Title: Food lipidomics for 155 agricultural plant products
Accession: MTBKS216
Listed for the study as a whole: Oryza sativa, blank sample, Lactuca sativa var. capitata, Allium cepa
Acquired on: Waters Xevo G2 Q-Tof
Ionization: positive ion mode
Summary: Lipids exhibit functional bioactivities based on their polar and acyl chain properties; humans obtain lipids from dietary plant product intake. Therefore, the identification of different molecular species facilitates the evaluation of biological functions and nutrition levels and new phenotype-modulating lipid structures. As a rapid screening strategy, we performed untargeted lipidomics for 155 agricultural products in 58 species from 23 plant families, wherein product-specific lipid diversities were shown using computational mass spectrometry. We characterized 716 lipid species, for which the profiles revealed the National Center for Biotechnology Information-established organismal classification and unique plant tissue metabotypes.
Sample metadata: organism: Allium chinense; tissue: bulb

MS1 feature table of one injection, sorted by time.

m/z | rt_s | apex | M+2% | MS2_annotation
1170.910 | 204 | 1.6e3 | - |
419.315 | 207 | 3.0e3 | - |
149.025 | 208 | 1.3e3 | - |
190.958 | 208 | 1.0e3 | - |
568.430 | 209 | 2.2e3 | - |
740.522 | 209 | 1.4e3 | 21 |
147.933 | 209 | 1.3e3 | - |
1200.703 | 209 | 1.6e3 | - |
954.612 | 211 | 1.4e4 | 20 |
959.568 | 211 | 7.0e3 | 25 |
338.343 | 213 | 1.4e3 | - |
860.546 | 214 | 1.6e3 | - |
876.543 | 214 | 1.2e3 | - |
1038.659 | 214 | 1.6e3 | - |
1039.648 | 214 | 1.2e3 | - |
876.561 | 214 | 2.6e3 | - |
190.962 | 214 | 1.1e3 | - |
859.537 | 215 | 1.3e3 | - |
338.346 | 215 | 1.2e3 | - |
599.502 | 215 | 1.1e3 | - |
427.361 | 216 | 1.6e3 | - |
700.537 | 218 | 1.3e3 | - |
170.129 | 218 | 1.2e3 | - |
762.525 | 218 | 1.2e3 | - |
788.544 | 220 | 1.2e3 | 19 |
857.518 | 221 | 1.3e3 | - |
149.934 | 221 | 1.1e3 | - |
599.504 | 221 | 1.1e3 | - |
852.556 | 223 | 3.6e4 | 15 | PI 34:2, C43H79O13P [M+NH4]+
835.530 | 223 | 3.4e4 | - | C43H79O13P [M+H]+
575.502 | 223 | 3.3e4 | 10 |
956.627 | 223 | 3.0e4 | 19 |
837.541 | 223 | 5.1e3 | - |
340.355 | 223 | 3.0e3 | - |
615.495 | 223 | 1.6e3 | - |
970.639 | 223 | 1.0e3 | - |
714.550 | 226 | 3.9e4 | - |
794.565 | 226 | 7.6e3 | - |
792.560 | 228 | 5.1e4 | - |
427.380 | 228 | 9.2e3 | - |
